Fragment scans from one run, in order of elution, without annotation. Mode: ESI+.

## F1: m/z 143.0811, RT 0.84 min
51.0227 937
52.0298 525
55.0438 44
56.9420 443
56.9634 846
60.9861 414
71.9297 154
74.0180 204
76.0153 999
78.0431 579
82.9376 212
115.0506 285

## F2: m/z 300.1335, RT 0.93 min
51.0221 375
56.9636 115
65.0376 956
77.0383 999
78.0419 189
81.9558 142
89.0354 87
91.0558 208
92.0515 321
93.0561 192
102.0359 110
104.0477 122
115.0555 696
117.0439 298
140.0484 368
166.0568 143
170.0946 122
176.0552 194
179.0671 93
195.0885 219
205.0777 313
219.0858 139

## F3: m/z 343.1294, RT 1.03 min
55.9328 499
79.0546 999
94.9916 53
95.9839 648
137.9625 243
180.0848 137

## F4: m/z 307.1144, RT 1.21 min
51.0168 181
63.9343 232
77.0296 999
78.9580 274
93.0437 556
93.0593 260
104.0415 46
119.0469 315
136.8597 152
144.0633 210
186.0829 68
232.0742 122
251.0624 141

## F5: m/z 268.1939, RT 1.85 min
51.0168 129
65.0316 332
66.0388 138
77.0303 993
79.0443 150
80.0403 247
91.0453 426
92.0495 137
107.0470 136
115.0409 200
117.0442 252
118.0514 999
119.0554 152
128.0470 409
129.0528 163
139.0392 168
140.0313 217
166.0467 405
167.0544 841
168.0616 838
182.0737 143
183.0715 336

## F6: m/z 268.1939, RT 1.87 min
54.0274 122
65.0321 333
66.0388 255
77.0291 494
78.0342 164
79.0313 127
80.0399 610
91.0454 540
93.0458 142
106.0532 212
107.0481 292
117.0436 399
118.0523 857
119.0539 163
128.0478 240
139.0395 183
166.0465 351
167.0559 999
168.0614 527
169.0661 127
183.0658 150
183.0777 145

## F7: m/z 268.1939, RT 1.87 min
51.0166 482
65.0319 228
66.0379 430
77.0302 668
80.0414 272
89.0272 231
91.0434 533
104.0355 414
107.0504 187
117.0443 432
118.0510 999
127.0396 242
128.0330 157
128.0506 214
129.0539 279
141.0508 214
166.0455 284
167.0518 784
168.0594 709
169.0625 230
182.0717 250
183.0678 413

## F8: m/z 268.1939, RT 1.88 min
52.0207 250
65.0318 175
66.0377 536
67.0467 222
77.0287 563
79.0300 155
80.0399 266
91.0438 999
92.0513 167
107.0479 319
117.0431 500
118.0505 495
128.0474 189
129.0470 156
140.0425 160
141.0550 194
143.0581 156
166.0474 364
167.0521 973
168.0604 770
169.0680 175
183.0723 246

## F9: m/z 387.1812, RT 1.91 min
65.0302 35
77.0295 401
79.0450 289
91.0436 47
103.0422 183
105.0578 999
106.0617 107

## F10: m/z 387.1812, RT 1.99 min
51.0171 93
53.0306 31
77.0298 419
79.0453 357
91.0436 90
93.0578 46
103.0420 208
105.0578 999
106.0610 82

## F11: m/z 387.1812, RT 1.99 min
65.0318 43
77.0303 406
79.0451 396
80.0483 38
91.0445 79
103.0420 214
105.0582 999
106.0619 68

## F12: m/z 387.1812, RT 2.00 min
65.0505 34
77.0525 463
79.0686 471
91.0697 39
103.0730 149
104.0761 45
105.0891 999
106.0915 63

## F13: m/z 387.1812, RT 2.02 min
77.0302 522
78.0337 49
79.0455 499
80.0480 42
91.0443 42
103.0433 206
105.0584 999
106.0600 82

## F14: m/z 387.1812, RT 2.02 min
77.0303 521
79.0453 491
80.0504 55
91.0429 43
103.0424 224
105.0588 999
106.0609 171

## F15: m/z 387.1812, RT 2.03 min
51.0169 53
77.0306 634
78.0324 49
79.0454 486
80.0468 62
91.0440 65
103.0421 312
104.0443 46
105.0577 999
106.0605 98

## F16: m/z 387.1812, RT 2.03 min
51.0165 34
77.0300 424
79.0449 216
80.0483 30
91.0433 85
103.0415 149
105.0586 999
106.0605 79

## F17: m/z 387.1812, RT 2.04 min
51.0161 70
65.0297 71
77.0291 466
78.0329 59
79.0452 413
80.0476 48
91.0436 49
103.0416 165
105.0575 999
106.0606 85
119.0357 33

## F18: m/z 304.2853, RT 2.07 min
55.0355 130
55.0477 306
56.0438 999
56.9744 96
57.0616 429
58.0600 61
74.0485 82
88.0658 334
94.0530 36

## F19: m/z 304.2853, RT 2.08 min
55.0450 325
56.0431 999
57.0635 439
58.0588 140
60.0368 137
72.0391 70
72.0743 236
74.0516 263
81.0451 71
88.0650 375
90.0431 175
222.0975 110

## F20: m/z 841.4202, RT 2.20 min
71.0573 280
101.0577 282
111.0408 181
120.0793 429
124.0393 371
166.1047 157
169.0405 191
237.1419 236
313.9854 159
369.1491 242
424.1910 211
495.2544 296
569.2392 201
624.2963 186
641.2929 224
641.3199 258
695.3527 355
696.3590 288
713.3726 165
769.3510 606
770.3651 168
841.4130 999

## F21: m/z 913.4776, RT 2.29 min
55.0540 82
62.9830 69
111.0435 147
130.0564 69
159.0868 122
272.2873 85
295.1490 143
316.3192 182
317.3270 93
369.1487 83
441.2042 274
495.2540 337
496.2594 79
623.3133 71
641.3013 126
695.3622 257
696.3527 97
841.4147 190
842.4101 220
843.4053 166
843.4345 117
913.4727 999

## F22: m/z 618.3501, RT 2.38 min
55.0545 999
56.0568 82
73.0638 34
83.0493 316
101.0595 554
111.0440 894
112.0455 83
129.0547 96

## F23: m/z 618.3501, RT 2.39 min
55.0543 999
59.0495 34
73.0640 66
83.0492 198
84.0508 33
101.0595 396
111.0440 689
129.0550 164
147.0805 49

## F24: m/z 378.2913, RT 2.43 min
55.0540 278
65.0393 35
66.0465 36
80.0503 46
92.0492 53
93.0573 153
107.0607 280
108.0652 81
118.0518 40
119.0597 118
166.0633 67
167.0733 999
168.0793 534
169.0851 77
183.0889 154
184.0993 486
185.1038 92
195.0898 73
237.1167 31

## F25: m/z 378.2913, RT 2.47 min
55.0539 496
81.0560 138
92.0502 195
93.0561 173
107.0612 445
118.0586 84
119.0604 257
142.0781 70
154.0607 52
157.0831 52
158.0946 115
166.0626 48
167.0723 999
168.0803 523
169.0831 72
183.0915 237
184.0986 710
185.1039 51
195.0906 120
210.1047 49
211.1097 102
212.1053 47

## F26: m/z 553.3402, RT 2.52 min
53.0165 392
55.0312 375
57.0102 845
57.0464 999
69.0422 154
70.0340 132
71.0193 494
71.0394 146
84.9936 621
87.0096 573
88.0405 501
89.0265 81
90.0526 125
109.0558 170
110.9620 242
237.0475 104

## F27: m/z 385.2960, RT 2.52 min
53.0163 109
54.9953 64
55.0323 999
56.0327 47
57.0099 120
65.0126 118
67.0264 541
69.0417 386
71.0202 91
77.0070 223
79.0214 307
81.0361 471
82.0380 50
91.0155 137
93.0312 118
94.0353 59
95.0469 515
105.0241 100
109.0539 36
117.0210 49
133.0441 46
353.1459 39

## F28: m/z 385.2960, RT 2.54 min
53.0152 47
54.9960 76
55.0319 636
57.0479 148
67.0266 999
68.0281 45
69.0416 617
70.9831 42
71.0182 73
72.9986 88
73.0345 49
77.0047 63
79.0205 181
81.0351 318
81.0572 72
83.0163 83
83.0496 61
91.0177 241
92.0177 73
93.0319 183
95.0450 326
157.0254 41

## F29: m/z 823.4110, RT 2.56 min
57.0434 198
100.0351 269
110.9984 210
151.0251 422
152.0308 297
154.0294 410
174.0544 336
263.9773 282
295.0269 301
383.0541 273
423.0248 582
424.0276 303
477.0522 629
551.0200 210
569.0220 478
623.0393 999
625.0425 365
677.0761 342
678.0610 259
751.0356 771
769.0396 250
769.0925 242

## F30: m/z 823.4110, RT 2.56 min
95.0441 220
110.9974 525
112.0044 209
128.9994 733
153.9428 275
178.9638 244
368.9953 303
405.0315 192
423.0247 830
423.0809 231
452.8361 647
478.0489 312
552.0097 298
569.0068 512
569.1273 225
623.0337 999
624.0596 208
677.0576 662
695.0742 405
751.0436 686
770.0480 401
779.1379 342

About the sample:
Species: Antarctic bacteria
MS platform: Agilent QTOF
Medium: ES
Title: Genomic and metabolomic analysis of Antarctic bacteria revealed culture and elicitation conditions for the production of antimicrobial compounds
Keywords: Metabolome, Antarctic, Bacteria
